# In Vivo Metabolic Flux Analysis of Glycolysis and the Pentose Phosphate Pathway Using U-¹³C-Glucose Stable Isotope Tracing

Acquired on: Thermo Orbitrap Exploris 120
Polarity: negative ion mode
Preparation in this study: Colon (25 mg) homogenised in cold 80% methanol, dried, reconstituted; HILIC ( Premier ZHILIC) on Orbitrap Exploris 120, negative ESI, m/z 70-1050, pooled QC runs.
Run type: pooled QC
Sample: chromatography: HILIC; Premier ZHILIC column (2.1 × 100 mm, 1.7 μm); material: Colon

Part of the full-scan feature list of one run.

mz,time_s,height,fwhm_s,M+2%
290.9450,265,7.0e5,3,3
71.0138,265,5.9e5,5,-
191.0197,265,5.3e5,1,-
117.9287,265,3.6e5,5,-
111.0088,265,2.6e5,3,-
112.9856,265,2.6e5,12,-
142.9986,265,2.0e6,2,-
226.9964,265,9.5e5,4,-
208.9858,265,4.6e5,6,-
236.9713,266,8.2e5,14,-
147.0299,266,4.1e5,8,-
174.0170,266,3.2e5,5,-
217.0030,266,1.6e6,15,-
88.0404,266,5.2e5,1,-
275.0539,266,4.3e5,2,29
173.0092,266,1.7e6,4,-
239.0772,266,6.7e5,4,-
228.9934,266,3.2e5,4,-
149.0455,266,3.1e5,2,-
75.0088,266,1.3e6,5,-
105.0193,266,3.1e5,5,-
234.9758,267,2.1e6,13,-
165.0405,267,1.2e6,7,-
73.0295,267,2.6e5,6,-
226.0124,267,2.6e5,6,-
118.0510,267,1.8e6,3,-
71.0138,267,1.7e6,2,-
228.0643,267,4.7e5,2,-
113.0244,267,4.2e5,2,-
161.0455,268,8.0e5,3,-
178.0720,268,3.1e5,3,-
156.0278,268,9.6e5,2,-
112.9881,268,3.4e5,7,-
171.0387,268,3.1e5,1,-
250.9845,268,2.7e5,3,-
265.9955,268,3.9e5,2,-
232.0139,268,3.1e5,2,-
361.0128,268,3.0e5,2,-
101.0244,269,1.4e6,1,-
345.0873,269,3.9e5,3,-
256.9395,269,1.2e6,2,-
208.9740,269,2.7e5,3,-
274.9501,269,1.8e6,4,-
395.0206,269,6.8e5,3,-
189.9655,269,3.1e5,3,-
211.0013,269,2.9e5,3,-
127.0037,270,1.6e6,4,-
72.9931,270,1.3e6,4,-
99.0088,270,1.0e6,10,-
191.0197,270,8.5e5,5,-
234.9915,270,7.3e5,3,-
181.0450,270,6.7e5,4,-
147.0299,270,6.7e5,5,-
157.0142,270,3.1e5,4,-
129.0193,270,1.9e6,6,-
351.0569,270,1.7e6,3,-
73.0295,270,1.5e6,4,-
174.0171,270,8.9e5,6,-
620.3099,270,4.4e5,6,-
746.1523,270,3.2e5,3,-
203.0866,270,2.2e6,4,-
127.0513,270,1.9e6,1,-
730.1785,270,8.5e5,2,-
421.0752,270,7.6e5,2,-
510.1830,270,6.9e5,2,-
928.1922,270,4.6e5,2,-
532.1645,270,3.4e5,3,-
75.0281,270,2.9e5,3,-
389.0128,271,1.5e6,3,-
201.0709,271,1.2e6,4,-
72.0172,271,6.7e5,4,-
443.0572,271,6.7e5,2,-
641.0710,271,5.3e5,2,-
152.9958,271,5.1e5,2,-
378.0113,271,4.2e5,2,-
189.0040,271,3.9e5,3,-
407.9743,271,3.0e5,3,-
554.0435,271,2.8e5,2,-
587.0269,271,1.2e6,2,-
769.0669,271,8.6e5,2,-
83.0138,271,7.9e5,4,-
785.0409,271,7.5e5,2,-
131.0350,271,6.7e5,4,-
358.0464,271,6.4e5,3,-
377.0134,271,5.0e5,2,-
807.0224,271,4.0e5,2,-
103.0037,271,3.9e5,19,-
605.9885,271,3.4e5,2,-
575.0276,271,2.6e5,2,-
178.0348,271,7.6e5,4,-
791.0487,271,4.7e5,2,-
111.0088,271,3.6e5,12,-
739.1037,271,2.7e5,2,-
265.1479,271,2.7e5,5,-
88.0121,271,5.5e5,4,-
128.0353,272,1.8e6,2,-
176.0307,272,8.4e5,1,-
147.0299,272,6.8e5,4,-
115.0069,272,6.6e5,3,-
541.0900,272,5.7e5,3,-
